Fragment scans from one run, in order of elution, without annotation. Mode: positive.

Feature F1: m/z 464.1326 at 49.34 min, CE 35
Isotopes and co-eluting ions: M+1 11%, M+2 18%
446.4057 Th / 16
445.3969 Th / 22
337.2153 Th / 11
210.9918 Th / 16
210.1073 Th / 17
209.0896 Th / 98
208.1556 Th / 42
207.1570 Th / 10
196.0331 Th / 9
195.0732 Th / 100
194.0203 Th / 34
192.9853 Th / 44
192.0789 Th / 6
179.0402 Th / 10

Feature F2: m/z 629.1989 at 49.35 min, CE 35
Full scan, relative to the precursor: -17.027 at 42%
612.7034 Th / 17
611.4685 Th / 50
610.4610 Th / 100
597.2072 Th / 36
593.3273 Th / 17
592.6994 Th / 25
583.2924 Th / 16
383.2029 Th / 17
372.0339 Th / 23
371.1058 Th / 21
356.1609 Th / 18
355.3535 Th / 26
223.1948 Th / 16
221.0008 Th / 24

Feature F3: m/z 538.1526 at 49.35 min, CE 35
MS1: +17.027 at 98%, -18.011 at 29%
529.8654 Th / 60
522.4455 Th / 22
521.3083 Th / 100
520.2316 Th / 72
519.3421 Th / 87
510.4461 Th / 17
505.2405 Th / 19
502.1996 Th / 29
477.4178 Th / 18
466.3262 Th / 27
336.9558 Th / 18
283.1876 Th / 35
282.1431 Th / 18
269.0180 Th / 25

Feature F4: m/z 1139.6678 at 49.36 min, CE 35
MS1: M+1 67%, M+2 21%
1122.5952 Th / 4
1121.6010 Th / 37
1111.5840 Th / 4
1082.6099 Th / 10
1081.5493 Th / 100
1053.5452 Th / 2
1010.5408 Th / 3

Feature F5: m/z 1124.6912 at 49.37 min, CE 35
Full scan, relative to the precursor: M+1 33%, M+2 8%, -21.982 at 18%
1106.6650 Th / 22
1105.7811 Th / 8
1096.6823 Th / 4
1067.5969 Th / 5
1066.6545 Th / 100
1065.6526 Th / 31
1038.6465 Th / 4
995.6514 Th / 7
994.5811 Th / 2
864.4962 Th / 2

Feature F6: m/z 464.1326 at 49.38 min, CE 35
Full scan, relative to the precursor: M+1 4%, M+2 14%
447.8308 Th / 5
446.2653 Th / 9
445.2537 Th / 31
226.9743 Th / 8
211.0556 Th / 28
210.0528 Th / 15
209.0588 Th / 100
208.0992 Th / 31
207.1328 Th / 13
196.1100 Th / 10
195.0275 Th / 94
194.0574 Th / 30
193.0523 Th / 44
192.1112 Th / 13

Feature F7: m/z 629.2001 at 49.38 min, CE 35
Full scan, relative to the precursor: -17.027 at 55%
611.3991 Th / 68
610.3854 Th / 100
597.4050 Th / 32
596.6146 Th / 17
593.6120 Th / 52
592.5551 Th / 53
579.6695 Th / 28
505.4285 Th / 14
415.2061 Th / 27
372.1510 Th / 43
370.9180 Th / 29
356.1233 Th / 28
355.2443 Th / 14
223.1495 Th / 16

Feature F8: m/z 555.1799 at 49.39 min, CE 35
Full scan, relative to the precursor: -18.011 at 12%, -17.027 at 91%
548.6979 Th / 98
546.5577 Th / 29
543.6505 Th / 34
542.7291 Th / 100
538.3463 Th / 49
537.5157 Th / 84
536.5770 Th / 43
534.5668 Th / 56
533.6559 Th / 34
520.2401 Th / 45
474.8221 Th / 45
469.0875 Th / 54
467.4719 Th / 52
407.3327 Th / 33

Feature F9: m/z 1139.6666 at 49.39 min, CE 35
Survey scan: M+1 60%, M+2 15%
1122.6477 Th / 3
1121.6483 Th / 39
1111.7170 Th / 2
1082.6001 Th / 8
1081.6304 Th / 100
1053.6216 Th / 2
1010.5083 Th / 4

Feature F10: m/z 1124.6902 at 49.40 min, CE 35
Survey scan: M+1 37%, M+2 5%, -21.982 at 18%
1107.7434 Th / 2
1106.7004 Th / 25
1105.6970 Th / 13
1096.6802 Th / 3
1095.6693 Th / 2
1067.6687 Th / 7
1066.6779 Th / 100
1065.6709 Th / 63
1038.6350 Th / 5
1037.6313 Th / 3
995.7319 Th / 7
994.6154 Th / 4
864.5239 Th / 2

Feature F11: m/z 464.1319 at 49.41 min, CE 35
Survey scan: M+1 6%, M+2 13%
446.4281 Th / 4
445.3668 Th / 18
427.4116 Th / 5
226.9398 Th / 10
210.9734 Th / 19
210.0239 Th / 10
209.0940 Th / 94
208.2136 Th / 28
207.1770 Th / 19
196.1195 Th / 4
195.1151 Th / 100
194.0481 Th / 39
192.9902 Th / 40
179.0997 Th / 7

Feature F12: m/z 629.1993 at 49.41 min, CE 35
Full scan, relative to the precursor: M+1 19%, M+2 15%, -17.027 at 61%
611.5359 Th / 40
610.3821 Th / 100
599.1653 Th / 15
597.6132 Th / 18
596.6732 Th / 29
593.5222 Th / 15
592.3929 Th / 23
445.9089 Th / 17
415.2390 Th / 34
375.1434 Th / 16
371.1436 Th / 43
354.8471 Th / 16
340.9114 Th / 15
207.1346 Th / 17

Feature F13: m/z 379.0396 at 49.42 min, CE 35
310.9927 Th / 100
310.0100 Th / 34

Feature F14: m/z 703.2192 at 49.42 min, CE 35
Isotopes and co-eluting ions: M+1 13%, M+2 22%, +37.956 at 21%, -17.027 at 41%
685.3247 Th / 67
684.4990 Th / 32
667.4906 Th / 85
666.4398 Th / 93
612.9550 Th / 42
445.9557 Th / 85
444.8672 Th / 87
429.9628 Th / 92
428.9785 Th / 100
372.0596 Th / 37
370.9818 Th / 33
355.0162 Th / 35
341.0705 Th / 47
281.1302 Th / 37

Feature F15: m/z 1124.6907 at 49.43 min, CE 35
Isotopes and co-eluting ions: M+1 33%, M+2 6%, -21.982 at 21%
1106.6724 Th / 25
1105.7869 Th / 6
1096.6396 Th / 4
1067.7024 Th / 8
1066.6429 Th / 100
1065.7491 Th / 34
1038.6810 Th / 4
995.7009 Th / 8
994.7314 Th / 3
864.5449 Th / 3

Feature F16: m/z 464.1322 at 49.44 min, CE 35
446.3542 Th / 17
445.4042 Th / 19
417.8632 Th / 6
227.1362 Th / 6
211.0185 Th / 13
210.0097 Th / 8
209.0623 Th / 83
208.1315 Th / 22
207.0577 Th / 17
197.1086 Th / 5
196.0842 Th / 6
195.0078 Th / 100
194.0135 Th / 27
192.9707 Th / 37

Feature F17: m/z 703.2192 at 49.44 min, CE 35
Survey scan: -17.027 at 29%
685.3458 Th / 39
684.4335 Th / 36
667.7067 Th / 82
666.6071 Th / 44
612.9496 Th / 42
445.9313 Th / 55
444.9066 Th / 83
430.0356 Th / 100
429.0103 Th / 83
372.0063 Th / 34
370.9378 Th / 63
355.0544 Th / 40
342.1345 Th / 34
281.0908 Th / 25

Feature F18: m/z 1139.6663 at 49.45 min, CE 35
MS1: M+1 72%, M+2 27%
1122.6470 Th / 4
1121.5552 Th / 38
1111.5779 Th / 3
1082.5747 Th / 10
1081.5664 Th / 100
1053.5996 Th / 3
1010.5388 Th / 4

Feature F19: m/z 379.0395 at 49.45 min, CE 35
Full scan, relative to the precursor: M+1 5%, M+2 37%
310.9704 Th / 100
309.9800 Th / 33

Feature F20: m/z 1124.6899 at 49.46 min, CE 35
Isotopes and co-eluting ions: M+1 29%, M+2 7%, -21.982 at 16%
1107.7384 Th / 3
1106.6433 Th / 24
1105.7716 Th / 13
1096.7937 Th / 4
1067.6934 Th / 8
1066.6746 Th / 100
1065.8092 Th / 67
1038.6512 Th / 4
1037.7681 Th / 2
995.6436 Th / 8
994.5842 Th / 4

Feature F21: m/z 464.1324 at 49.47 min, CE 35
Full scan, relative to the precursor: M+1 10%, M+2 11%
455.4180 Th / 5
446.4819 Th / 13
445.4141 Th / 29
398.2002 Th / 6
226.9734 Th / 12
211.0897 Th / 19
210.0171 Th / 9
209.0251 Th / 84
208.0637 Th / 25
207.0855 Th / 8
196.0465 Th / 7
195.0614 Th / 100
194.0899 Th / 40
193.0649 Th / 34

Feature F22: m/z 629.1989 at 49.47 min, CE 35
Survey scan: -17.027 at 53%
612.8314 Th / 18
611.3912 Th / 62
610.4617 Th / 100
597.8834 Th / 16
596.9100 Th / 53
593.8888 Th / 23
593.1815 Th / 31
587.6889 Th / 20
416.4380 Th / 18
415.1301 Th / 21
372.1134 Th / 26
371.0942 Th / 36
355.1799 Th / 15
267.0542 Th / 21

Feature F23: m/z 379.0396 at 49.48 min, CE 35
310.9984 Th / 100
310.0457 Th / 36

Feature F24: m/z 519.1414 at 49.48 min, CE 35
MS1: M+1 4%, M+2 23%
502.9531 Th / 53
502.3120 Th / 7
501.3399 Th / 9
500.4029 Th / 7
475.1776 Th / 2
429.0063 Th / 7
415.1916 Th / 4
340.9278 Th / 3
298.7548 Th / 6
283.0220 Th / 2
281.0490 Th / 100
267.0402 Th / 40
265.1481 Th / 5
221.1164 Th / 3

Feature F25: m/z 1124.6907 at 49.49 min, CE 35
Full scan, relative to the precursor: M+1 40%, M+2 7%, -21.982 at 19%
1106.6650 Th / 27
1105.7451 Th / 11
1096.6331 Th / 4
1067.6816 Th / 8
1066.7067 Th / 100
1065.8049 Th / 53
1038.6768 Th / 4
995.6626 Th / 8
994.5605 Th / 3
899.4993 Th / 2
864.6089 Th / 3

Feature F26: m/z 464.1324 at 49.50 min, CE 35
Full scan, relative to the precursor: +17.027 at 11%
446.5464 Th / 6
445.5168 Th / 22
226.9082 Th / 6
226.1414 Th / 5
210.9601 Th / 17
210.1196 Th / 6
209.1095 Th / 69
208.0599 Th / 30
196.0191 Th / 7
195.0788 Th / 100
194.0130 Th / 30
193.0141 Th / 26
192.0934 Th / 11
191.1245 Th / 7

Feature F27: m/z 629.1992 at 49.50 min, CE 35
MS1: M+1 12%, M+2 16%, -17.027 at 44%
612.3663 Th / 14
611.3638 Th / 98
610.3401 Th / 100
597.3178 Th / 29
596.5894 Th / 14
593.4437 Th / 29
592.1813 Th / 19
591.4239 Th / 20
568.6478 Th / 13
431.4099 Th / 17
415.2466 Th / 24
371.9066 Th / 17
371.0408 Th / 29
356.1187 Th / 18

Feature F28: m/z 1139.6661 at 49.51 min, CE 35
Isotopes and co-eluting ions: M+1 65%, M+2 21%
1122.6116 Th / 3
1121.5656 Th / 38
1111.6870 Th / 3
1082.6609 Th / 7
1081.5320 Th / 100
1053.5854 Th / 3
1010.4886 Th / 5

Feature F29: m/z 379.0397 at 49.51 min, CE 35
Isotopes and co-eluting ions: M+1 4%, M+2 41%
311.0209 Th / 100
310.0028 Th / 29

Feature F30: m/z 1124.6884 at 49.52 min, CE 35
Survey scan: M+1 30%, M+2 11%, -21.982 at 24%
1107.5614 Th / 3
1106.6185 Th / 24
1105.6023 Th / 12
1096.7029 Th / 4
1067.7628 Th / 6
1066.6576 Th / 100
1065.6208 Th / 54
1038.8052 Th / 3
1037.7937 Th / 2
995.5792 Th / 7
994.5803 Th / 4
863.4861 Th / 2

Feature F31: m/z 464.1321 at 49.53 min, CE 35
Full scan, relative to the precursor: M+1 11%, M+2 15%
446.3885 Th / 21
445.3933 Th / 30
337.0632 Th / 6
226.8217 Th / 13
211.0007 Th / 15
210.1697 Th / 14
209.1406 Th / 91
208.1863 Th / 42
207.0603 Th / 13
196.0796 Th / 7
195.0824 Th / 100
194.1339 Th / 34
192.9376 Th / 23
179.1440 Th / 6

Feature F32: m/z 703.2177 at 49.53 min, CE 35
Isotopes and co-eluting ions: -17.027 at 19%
685.3602 Th / 58
684.5955 Th / 44
667.6374 Th / 61
666.6584 Th / 62
613.0575 Th / 28
445.9064 Th / 40
444.8724 Th / 100
429.9927 Th / 78
428.9816 Th / 94
371.9838 Th / 36
370.8590 Th / 53
355.0936 Th / 47
341.0781 Th / 32
267.0745 Th / 28

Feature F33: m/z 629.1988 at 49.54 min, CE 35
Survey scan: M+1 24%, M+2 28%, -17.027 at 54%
611.5118 Th / 100
610.6829 Th / 92
610.0405 Th / 26
607.9609 Th / 26
598.4430 Th / 30
597.0688 Th / 58
593.4594 Th / 34
592.4991 Th / 26
582.8457 Th / 19
372.0456 Th / 19
371.0881 Th / 23
356.1865 Th / 20
351.8140 Th / 20
347.3772 Th / 20

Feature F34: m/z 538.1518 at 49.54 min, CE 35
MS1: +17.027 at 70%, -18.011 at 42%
530.3116 Th / 13
528.5816 Th / 36
524.2496 Th / 13
522.2595 Th / 45
521.3181 Th / 100
520.5312 Th / 75
519.4816 Th / 56
510.1362 Th / 27
509.3840 Th / 13
493.2409 Th / 15
421.5026 Th / 13
363.8431 Th / 20
283.1117 Th / 35
269.0206 Th / 26

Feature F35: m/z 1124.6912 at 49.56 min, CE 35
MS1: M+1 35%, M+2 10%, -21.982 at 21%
1106.6633 Th / 23
1105.7504 Th / 10
1096.6812 Th / 3
1067.5806 Th / 6
1066.6334 Th / 100
1065.6384 Th / 42
1038.6687 Th / 4
995.6201 Th / 7
994.5118 Th / 4
864.5839 Th / 3

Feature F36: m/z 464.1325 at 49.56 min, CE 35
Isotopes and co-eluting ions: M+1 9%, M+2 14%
446.3719 Th / 7
445.3779 Th / 17
337.0651 Th / 7
226.9640 Th / 6
211.1042 Th / 18
210.0740 Th / 10
209.0435 Th / 82
208.0728 Th / 38
206.9558 Th / 12
195.9333 Th / 5
194.9846 Th / 100
194.0440 Th / 42
193.0747 Th / 23
192.1337 Th / 7

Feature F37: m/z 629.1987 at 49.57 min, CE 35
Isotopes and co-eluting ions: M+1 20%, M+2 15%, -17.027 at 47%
612.4710 Th / 31
611.4081 Th / 68
610.4692 Th / 100
597.3607 Th / 32
593.3057 Th / 36
591.4500 Th / 21
582.7245 Th / 17
508.1591 Th / 17
429.2964 Th / 28
416.2280 Th / 20
415.3240 Th / 35
370.8347 Th / 16
347.2557 Th / 17
223.0921 Th / 26

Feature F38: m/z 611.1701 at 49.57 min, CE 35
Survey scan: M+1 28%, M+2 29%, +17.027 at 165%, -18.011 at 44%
579.2368 Th / 7
578.2248 Th / 29
450.2232 Th / 17
449.2316 Th / 100
448.2116 Th / 42
437.1604 Th / 12
436.1829 Th / 7
399.2626 Th / 16
398.2382 Th / 96
397.2384 Th / 41
369.1959 Th / 9
368.1843 Th / 6
366.2542 Th / 9
195.1172 Th / 11

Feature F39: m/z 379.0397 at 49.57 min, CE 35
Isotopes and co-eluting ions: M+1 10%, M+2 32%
310.9893 Th / 100
309.9987 Th / 34

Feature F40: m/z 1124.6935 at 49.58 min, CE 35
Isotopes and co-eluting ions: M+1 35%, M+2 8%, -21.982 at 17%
1106.6555 Th / 26
1105.6514 Th / 12
1096.6360 Th / 4
1067.6533 Th / 6
1066.6246 Th / 100
1065.6556 Th / 50
1038.6488 Th / 4
995.6055 Th / 6
994.6279 Th / 4

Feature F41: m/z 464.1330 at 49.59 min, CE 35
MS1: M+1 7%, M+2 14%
455.4038 Th / 7
446.3308 Th / 10
445.4500 Th / 26
417.4873 Th / 8
227.1007 Th / 8
211.0822 Th / 11
210.1286 Th / 11
209.1062 Th / 71
208.1643 Th / 23
207.0809 Th / 16
195.1263 Th / 100
194.0992 Th / 37
193.1326 Th / 30
192.1544 Th / 7

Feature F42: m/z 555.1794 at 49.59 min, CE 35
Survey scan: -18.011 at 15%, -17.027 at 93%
548.4001 Th / 100
543.7781 Th / 29
542.9290 Th / 80
539.2954 Th / 51
537.4554 Th / 69
536.4023 Th / 43
534.3230 Th / 40
532.9283 Th / 31
530.4718 Th / 39
474.9078 Th / 39
469.0974 Th / 32
458.3859 Th / 40
457.6717 Th / 42
426.3913 Th / 45

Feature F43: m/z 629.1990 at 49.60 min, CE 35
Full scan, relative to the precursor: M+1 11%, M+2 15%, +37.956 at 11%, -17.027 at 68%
611.4749 Th / 60
610.4450 Th / 100
597.2986 Th / 20
592.6464 Th / 20
583.4785 Th / 13
560.3715 Th / 12
445.9841 Th / 14
416.1213 Th / 17
415.2968 Th / 37
372.2023 Th / 14
371.2408 Th / 39
356.0356 Th / 30
355.1016 Th / 17
347.3331 Th / 13

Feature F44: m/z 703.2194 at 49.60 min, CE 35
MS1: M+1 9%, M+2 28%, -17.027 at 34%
685.2928 Th / 100
684.3815 Th / 33
667.4973 Th / 77
666.4686 Th / 57
613.0355 Th / 39
598.2447 Th / 33
445.9662 Th / 68
444.9387 Th / 74
430.0716 Th / 76
429.0292 Th / 71
372.0614 Th / 39
370.9876 Th / 66
355.1480 Th / 37
341.0355 Th / 33

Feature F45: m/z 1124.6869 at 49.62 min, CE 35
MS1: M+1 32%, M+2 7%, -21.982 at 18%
1106.6619 Th / 26
1105.6558 Th / 13
1096.7466 Th / 3
1095.6902 Th / 3
1067.7150 Th / 7
1066.6230 Th / 100
1065.6243 Th / 61
1038.5985 Th / 4
1037.7290 Th / 2
995.6084 Th / 8
994.6183 Th / 5
863.5588 Th / 2

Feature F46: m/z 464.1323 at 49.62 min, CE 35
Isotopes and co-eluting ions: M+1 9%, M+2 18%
446.3976 Th / 12
445.4143 Th / 28
436.9270 Th / 4
417.7408 Th / 3
227.1027 Th / 10
212.1198 Th / 4
211.0535 Th / 11
209.1270 Th / 82
208.1488 Th / 21
207.1619 Th / 12
196.0753 Th / 6
195.1369 Th / 100
194.0912 Th / 37
193.0852 Th / 18

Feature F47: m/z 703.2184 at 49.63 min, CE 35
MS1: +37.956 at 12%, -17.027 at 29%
685.2534 Th / 65
667.6041 Th / 82
666.5058 Th / 52
612.9582 Th / 38
445.9813 Th / 74
444.8602 Th / 79
430.0645 Th / 92
428.9576 Th / 100
372.0011 Th / 29
370.9919 Th / 65
356.1056 Th / 23
355.0372 Th / 52
342.1262 Th / 21
341.0442 Th / 41

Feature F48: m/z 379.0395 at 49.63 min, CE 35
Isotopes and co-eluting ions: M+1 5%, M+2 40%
310.9606 Th / 100
309.9785 Th / 34

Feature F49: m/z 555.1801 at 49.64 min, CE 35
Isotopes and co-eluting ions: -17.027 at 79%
548.5259 Th / 100
542.4890 Th / 65
539.5875 Th / 30
538.2800 Th / 30
537.4382 Th / 39
536.3864 Th / 32
534.4338 Th / 16
528.8948 Th / 20
520.6461 Th / 20
482.2327 Th / 15
481.5042 Th / 16
458.7164 Th / 20
457.8995 Th / 16
452.0439 Th / 26

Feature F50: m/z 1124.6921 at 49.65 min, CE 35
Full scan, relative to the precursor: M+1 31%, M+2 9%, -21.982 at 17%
1107.7582 Th / 2
1106.6938 Th / 23
1105.7664 Th / 8
1096.6597 Th / 4
1067.6201 Th / 8
1066.6704 Th / 100
1065.7332 Th / 40
1038.7881 Th / 4
995.6130 Th / 6
994.6539 Th / 4

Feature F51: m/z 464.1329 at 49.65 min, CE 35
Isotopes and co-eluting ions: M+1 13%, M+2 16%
454.7451 Th / 9
445.4018 Th / 15
311.8438 Th / 5
226.9991 Th / 6
211.0768 Th / 9
210.0832 Th / 11
209.0529 Th / 69
208.0904 Th / 30
207.1332 Th / 19
196.1132 Th / 5
195.0693 Th / 100
194.1446 Th / 33
193.1070 Th / 31
192.0230 Th / 6

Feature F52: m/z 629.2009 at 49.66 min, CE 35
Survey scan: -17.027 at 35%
612.7134 Th / 25
611.7715 Th / 29
611.0833 Th / 100
610.3632 Th / 59
596.5508 Th / 23
592.3589 Th / 27
582.4736 Th / 25
548.3655 Th / 22
445.7725 Th / 22
415.2404 Th / 22
372.3885 Th / 24
370.9249 Th / 40
356.0386 Th / 24
281.1094 Th / 24

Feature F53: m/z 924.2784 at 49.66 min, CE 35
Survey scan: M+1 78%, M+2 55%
906.7202 Th / 23
905.8159 Th / 55
888.3340 Th / 73
853.7009 Th / 21
663.4654 Th / 16
627.6480 Th / 26
626.5426 Th / 35
445.0033 Th / 36
429.0403 Th / 100
371.1282 Th / 39
354.9873 Th / 76
341.0363 Th / 44
325.1060 Th / 26
281.1359 Th / 40

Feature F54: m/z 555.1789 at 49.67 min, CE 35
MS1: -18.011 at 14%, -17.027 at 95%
548.4933 Th / 100
542.4992 Th / 34
539.6627 Th / 54
538.2845 Th / 47
537.2465 Th / 59
536.4506 Th / 48
534.7729 Th / 38
534.0707 Th / 31
530.4266 Th / 31
526.3548 Th / 30
494.8975 Th / 23
482.9255 Th / 26
461.4341 Th / 24
457.7638 Th / 31

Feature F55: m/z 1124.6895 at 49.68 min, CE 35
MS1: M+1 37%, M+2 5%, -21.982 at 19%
1106.6775 Th / 23
1105.6550 Th / 16
1096.6686 Th / 4
1095.6666 Th / 2
1067.6344 Th / 7
1066.6428 Th / 100
1065.6484 Th / 66
1038.6648 Th / 3
995.5952 Th / 7
994.5432 Th / 5
899.6176 Th / 2
864.4706 Th / 2
863.4979 Th / 2

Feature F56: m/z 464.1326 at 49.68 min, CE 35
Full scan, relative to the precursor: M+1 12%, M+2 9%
454.1850 Th / 6
446.7142 Th / 8
446.0154 Th / 9
445.1097 Th / 20
227.0020 Th / 10
211.0050 Th / 18
210.0042 Th / 13
209.0423 Th / 89
208.0181 Th / 27
207.0678 Th / 17
196.0741 Th / 7
195.0031 Th / 100
194.1250 Th / 43
193.0407 Th / 37

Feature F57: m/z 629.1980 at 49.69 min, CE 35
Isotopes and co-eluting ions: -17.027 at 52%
612.4655 Th / 18
611.3771 Th / 81
610.5793 Th / 100
597.1691 Th / 29
593.4671 Th / 39
583.2559 Th / 21
579.2895 Th / 15
445.9815 Th / 23
407.1774 Th / 14
372.0721 Th / 14
370.9303 Th / 21
356.0037 Th / 16
222.9930 Th / 20
207.2612 Th / 17

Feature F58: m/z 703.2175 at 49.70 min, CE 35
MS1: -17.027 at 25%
685.3205 Th / 100
684.2938 Th / 26
667.6570 Th / 60
666.6524 Th / 63
612.9100 Th / 33
446.0267 Th / 60
444.9437 Th / 82
430.0891 Th / 58
428.9481 Th / 91
372.0074 Th / 37
370.9977 Th / 50
356.0060 Th / 28
355.1389 Th / 26
341.0961 Th / 25

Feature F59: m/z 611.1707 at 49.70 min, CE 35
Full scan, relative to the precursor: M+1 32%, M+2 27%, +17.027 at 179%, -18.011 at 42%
579.2710 Th / 7
578.2908 Th / 31
450.2725 Th / 14
449.2090 Th / 100
448.1866 Th / 44
437.2149 Th / 17
436.1815 Th / 10
399.2378 Th / 17
398.2296 Th / 97
397.1760 Th / 40
369.3260 Th / 10
366.1973 Th / 11
365.2349 Th / 7
195.1159 Th / 11

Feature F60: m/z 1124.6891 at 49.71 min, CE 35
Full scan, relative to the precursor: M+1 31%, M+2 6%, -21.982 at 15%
1107.6875 Th / 3
1106.6604 Th / 28
1105.6853 Th / 8
1096.6533 Th / 4
1067.7087 Th / 8
1066.6464 Th / 100
1065.7761 Th / 41
1038.7197 Th / 4
995.5718 Th / 7
994.5405 Th / 2

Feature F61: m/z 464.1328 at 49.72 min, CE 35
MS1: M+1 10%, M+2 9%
454.5246 Th / 6
446.4093 Th / 9
445.4622 Th / 16
227.0461 Th / 10
211.1300 Th / 18
210.1242 Th / 15
209.1248 Th / 74
208.0854 Th / 27
207.0146 Th / 11
196.1335 Th / 8
195.0282 Th / 100
194.1647 Th / 31
192.9845 Th / 31
192.0285 Th / 6

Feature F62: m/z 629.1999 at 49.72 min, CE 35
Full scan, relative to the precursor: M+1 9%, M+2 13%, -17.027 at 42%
611.4006 Th / 100
610.4117 Th / 50
593.2867 Th / 23
592.3369 Th / 10
591.3029 Th / 21
585.6370 Th / 10
583.3912 Th / 10
576.9228 Th / 14
554.9814 Th / 11
444.5323 Th / 10
436.2181 Th / 11
415.0692 Th / 12
371.9871 Th / 21
356.1735 Th / 15

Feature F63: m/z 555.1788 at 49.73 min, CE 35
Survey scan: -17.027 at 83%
548.6854 Th / 62
542.8699 Th / 100
538.3360 Th / 52
537.3885 Th / 99
536.4512 Th / 37
534.2056 Th / 39
523.2786 Th / 26
519.6657 Th / 31
491.5508 Th / 26
490.6751 Th / 51
489.9814 Th / 42
481.8584 Th / 38
427.2378 Th / 34
426.4962 Th / 34

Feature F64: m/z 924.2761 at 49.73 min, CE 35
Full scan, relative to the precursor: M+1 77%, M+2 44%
906.3482 Th / 42
905.4297 Th / 30
888.1430 Th / 79
879.0892 Th / 16
866.3668 Th / 26
831.9612 Th / 15
626.4661 Th / 58
445.0031 Th / 31
428.9071 Th / 100
370.9849 Th / 22
355.1332 Th / 98
341.0939 Th / 49
325.1017 Th / 29
281.1416 Th / 26

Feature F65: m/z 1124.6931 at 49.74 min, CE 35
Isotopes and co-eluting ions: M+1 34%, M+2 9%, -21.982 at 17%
1107.5952 Th / 2
1106.6870 Th / 27
1105.6306 Th / 8
1096.6687 Th / 4
1067.6748 Th / 7
1066.6416 Th / 100
1065.7032 Th / 48
1038.6586 Th / 4
995.6289 Th / 7
994.5728 Th / 4

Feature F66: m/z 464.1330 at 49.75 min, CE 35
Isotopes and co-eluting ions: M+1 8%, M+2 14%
446.4790 Th / 14
445.5255 Th / 27
406.7967 Th / 5
226.7898 Th / 11
210.9830 Th / 13
210.0635 Th / 10
209.0750 Th / 98
208.1220 Th / 27
207.1887 Th / 16
196.1328 Th / 8
195.0309 Th / 100
194.0971 Th / 46
193.0855 Th / 46
191.9731 Th / 10

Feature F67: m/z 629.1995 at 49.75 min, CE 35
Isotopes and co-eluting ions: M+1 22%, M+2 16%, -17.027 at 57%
612.4575 Th / 21
611.2204 Th / 100
610.3340 Th / 53
597.4362 Th / 20
593.4773 Th / 18
592.4279 Th / 29
586.3238 Th / 18
571.7969 Th / 26
537.4843 Th / 19
516.3995 Th / 17
445.9532 Th / 21
415.3127 Th / 22
372.0930 Th / 30
371.2714 Th / 28

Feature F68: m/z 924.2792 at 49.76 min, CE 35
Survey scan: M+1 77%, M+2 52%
906.7800 Th / 10
905.6771 Th / 32
888.1955 Th / 17
866.5099 Th / 9
865.5432 Th / 11
857.5067 Th / 10
852.6357 Th / 10
766.4983 Th / 7
444.7456 Th / 8
429.1484 Th / 100
371.0658 Th / 8
355.0135 Th / 28
341.0497 Th / 37
325.0887 Th / 12

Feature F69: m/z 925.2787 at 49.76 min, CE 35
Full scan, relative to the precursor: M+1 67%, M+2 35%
907.2371 Th / 100
889.5716 Th / 81
867.7669 Th / 22
643.3624 Th / 24
638.1314 Th / 27
537.8895 Th / 31
430.1245 Th / 42
429.0471 Th / 65
356.0885 Th / 55
355.0493 Th / 69
341.0690 Th / 62
326.1381 Th / 31
324.9578 Th / 25
282.1031 Th / 23

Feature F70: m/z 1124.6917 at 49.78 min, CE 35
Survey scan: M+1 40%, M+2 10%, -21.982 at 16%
1106.6414 Th / 28
1105.5513 Th / 6
1096.6982 Th / 3
1067.6631 Th / 6
1066.6195 Th / 100
1065.7805 Th / 43
1062.8435 Th / 2
1038.6976 Th / 4
995.6029 Th / 7
994.8331 Th / 3
949.5862 Th / 2
864.6731 Th / 3

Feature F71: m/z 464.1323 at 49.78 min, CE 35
445.4054 Th / 27
254.2776 Th / 4
227.0977 Th / 9
211.9943 Th / 8
211.0895 Th / 17
210.2680 Th / 18
209.0161 Th / 100
208.1316 Th / 31
207.1361 Th / 12
196.0608 Th / 8
195.1194 Th / 94
193.9738 Th / 43
193.0275 Th / 31
192.0652 Th / 11

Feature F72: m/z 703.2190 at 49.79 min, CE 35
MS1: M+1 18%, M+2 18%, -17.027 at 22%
685.3596 Th / 100
684.4141 Th / 44
667.7979 Th / 33
667.1856 Th / 41
666.4323 Th / 47
613.0844 Th / 33
446.0351 Th / 49
444.9850 Th / 67
430.1086 Th / 77
429.0312 Th / 83
371.9920 Th / 30
370.9796 Th / 40
355.1222 Th / 34
341.0461 Th / 25

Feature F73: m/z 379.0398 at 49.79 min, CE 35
310.9982 Th / 100
310.0155 Th / 34

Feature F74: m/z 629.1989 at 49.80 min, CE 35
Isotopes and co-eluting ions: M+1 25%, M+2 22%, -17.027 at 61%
611.3662 Th / 100
610.4659 Th / 82
597.3757 Th / 21
593.8026 Th / 21
592.9664 Th / 54
584.4719 Th / 16
556.3479 Th / 16
516.5033 Th / 18
436.2239 Th / 25
416.0659 Th / 17
415.2136 Th / 19
385.4655 Th / 17
371.6663 Th / 32
222.9559 Th / 18

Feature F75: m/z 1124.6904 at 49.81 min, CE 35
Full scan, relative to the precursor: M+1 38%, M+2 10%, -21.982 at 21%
1107.6499 Th / 2
1106.6697 Th / 23
1105.7380 Th / 7
1096.6650 Th / 3
1067.6531 Th / 7
1066.6364 Th / 100
1065.6699 Th / 31
1038.6700 Th / 3
995.6459 Th / 6
994.7159 Th / 3
864.5360 Th / 3

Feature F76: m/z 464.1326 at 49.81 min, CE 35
446.4955 Th / 10
445.3511 Th / 19
409.1953 Th / 5
226.9928 Th / 14
213.0434 Th / 5
211.1057 Th / 21
209.9555 Th / 8
209.0505 Th / 81
208.1480 Th / 27
207.0398 Th / 16
196.1652 Th / 7
195.0406 Th / 100
194.1087 Th / 42
192.9974 Th / 33

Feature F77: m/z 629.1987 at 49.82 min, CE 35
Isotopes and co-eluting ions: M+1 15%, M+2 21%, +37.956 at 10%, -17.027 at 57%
611.4677 Th / 85
610.4988 Th / 100
597.3857 Th / 28
593.6149 Th / 20
592.3975 Th / 21
583.4717 Th / 22
506.0019 Th / 18
437.3142 Th / 20
397.3291 Th / 17
389.3406 Th / 23
371.2968 Th / 28
356.1287 Th / 39
355.0209 Th / 26
223.1382 Th / 16

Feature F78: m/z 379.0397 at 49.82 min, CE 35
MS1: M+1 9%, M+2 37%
310.9566 Th / 100
309.9791 Th / 34

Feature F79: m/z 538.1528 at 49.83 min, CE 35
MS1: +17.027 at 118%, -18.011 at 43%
529.3873 Th / 51
528.6113 Th / 44
521.3780 Th / 100
520.6335 Th / 90
519.3216 Th / 30
510.4047 Th / 18
469.9069 Th / 19
462.4977 Th / 15
456.6750 Th / 19
364.3748 Th / 21
296.8824 Th / 14
283.0538 Th / 60
282.1091 Th / 19
269.0065 Th / 28

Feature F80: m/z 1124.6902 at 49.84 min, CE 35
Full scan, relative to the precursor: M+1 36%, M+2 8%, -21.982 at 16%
1106.6526 Th / 25
1105.6189 Th / 12
1096.6101 Th / 4
1067.6895 Th / 5
1066.6042 Th / 100
1065.6293 Th / 52
1038.6677 Th / 4
1037.6559 Th / 2
995.5861 Th / 8
994.5389 Th / 4
864.5367 Th / 3

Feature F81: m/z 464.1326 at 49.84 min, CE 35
445.5201 Th / 27
436.0540 Th / 4
417.6512 Th / 7
227.0783 Th / 6
211.0335 Th / 13
210.0362 Th / 9
209.0175 Th / 97
208.0565 Th / 28
207.0917 Th / 15
196.0609 Th / 7
195.1197 Th / 100
194.0414 Th / 28
193.1198 Th / 31
192.2234 Th / 8

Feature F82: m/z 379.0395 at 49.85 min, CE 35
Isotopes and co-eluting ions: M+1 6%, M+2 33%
310.9645 Th / 100
309.9840 Th / 35

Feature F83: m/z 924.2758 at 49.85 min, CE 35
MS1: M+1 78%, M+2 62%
906.8455 Th / 13
906.2359 Th / 16
905.5729 Th / 30
888.3969 Th / 91
861.6428 Th / 15
782.9153 Th / 12
444.9985 Th / 18
429.0114 Th / 100
370.6852 Th / 19
355.0105 Th / 57
341.0686 Th / 36
325.0441 Th / 16
281.3166 Th / 24
267.1558 Th / 10

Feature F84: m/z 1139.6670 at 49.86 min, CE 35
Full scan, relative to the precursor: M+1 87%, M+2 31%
1122.7153 Th / 4
1121.5916 Th / 36
1111.5098 Th / 3
1082.7059 Th / 9
1081.5991 Th / 100
1053.6025 Th / 3
1010.6318 Th / 4

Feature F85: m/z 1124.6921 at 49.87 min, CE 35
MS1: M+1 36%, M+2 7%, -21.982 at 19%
1106.6943 Th / 25
1105.6265 Th / 12
1096.7115 Th / 3
1067.7471 Th / 7
1066.6469 Th / 100
1065.6433 Th / 53
1038.6278 Th / 4
1037.7090 Th / 3
995.5505 Th / 7
994.5835 Th / 4

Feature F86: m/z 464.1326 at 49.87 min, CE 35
446.4097 Th / 10
445.4859 Th / 11
417.4080 Th / 6
226.9815 Th / 9
210.9777 Th / 17
210.0501 Th / 7
209.1355 Th / 65
208.0940 Th / 24
207.0757 Th / 9
194.9800 Th / 100
193.9587 Th / 29
192.9864 Th / 24
191.9837 Th / 9
191.2389 Th / 3

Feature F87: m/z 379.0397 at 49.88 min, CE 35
310.9707 Th / 100
309.9933 Th / 32

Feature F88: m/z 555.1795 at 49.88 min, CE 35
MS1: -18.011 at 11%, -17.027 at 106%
548.4950 Th / 100
542.9858 Th / 86
538.2698 Th / 58
537.4643 Th / 37
536.4528 Th / 33
534.5375 Th / 44
533.5536 Th / 24
530.4446 Th / 32
526.6960 Th / 30
521.2809 Th / 21
468.9918 Th / 33
467.1731 Th / 21
457.6993 Th / 25
452.1152 Th / 31

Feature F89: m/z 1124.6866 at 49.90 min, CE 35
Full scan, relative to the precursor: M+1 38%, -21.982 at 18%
1106.6422 Th / 25
1105.7446 Th / 9
1096.6328 Th / 3
1067.6855 Th / 5
1066.6006 Th / 100
1065.5923 Th / 35
1062.7256 Th / 2
1038.6592 Th / 4
995.6029 Th / 7
994.5508 Th / 4
949.7478 Th / 2

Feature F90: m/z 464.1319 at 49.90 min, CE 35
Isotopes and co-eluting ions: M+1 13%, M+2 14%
446.3756 Th / 10
445.4466 Th / 14
227.0006 Th / 9
225.7565 Th / 6
211.0904 Th / 18
210.0492 Th / 12
209.1555 Th / 92
208.1223 Th / 21
207.0298 Th / 17
196.0770 Th / 7
195.0843 Th / 100
194.0757 Th / 35
193.1889 Th / 40
192.0592 Th / 4

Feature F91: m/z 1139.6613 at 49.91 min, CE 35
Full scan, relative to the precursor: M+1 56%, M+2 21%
1122.6046 Th / 4
1121.5629 Th / 38
1111.6030 Th / 3
1082.6494 Th / 8
1081.5413 Th / 100
1053.6545 Th / 3
1010.4617 Th / 4

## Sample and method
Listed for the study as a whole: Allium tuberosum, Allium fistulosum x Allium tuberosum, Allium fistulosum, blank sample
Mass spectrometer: LTQ-FT (Thermo Fisher Scientific)
Run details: tissue: leaf; cultivar: Nissatonegi; organism: Allium fistulosum
Data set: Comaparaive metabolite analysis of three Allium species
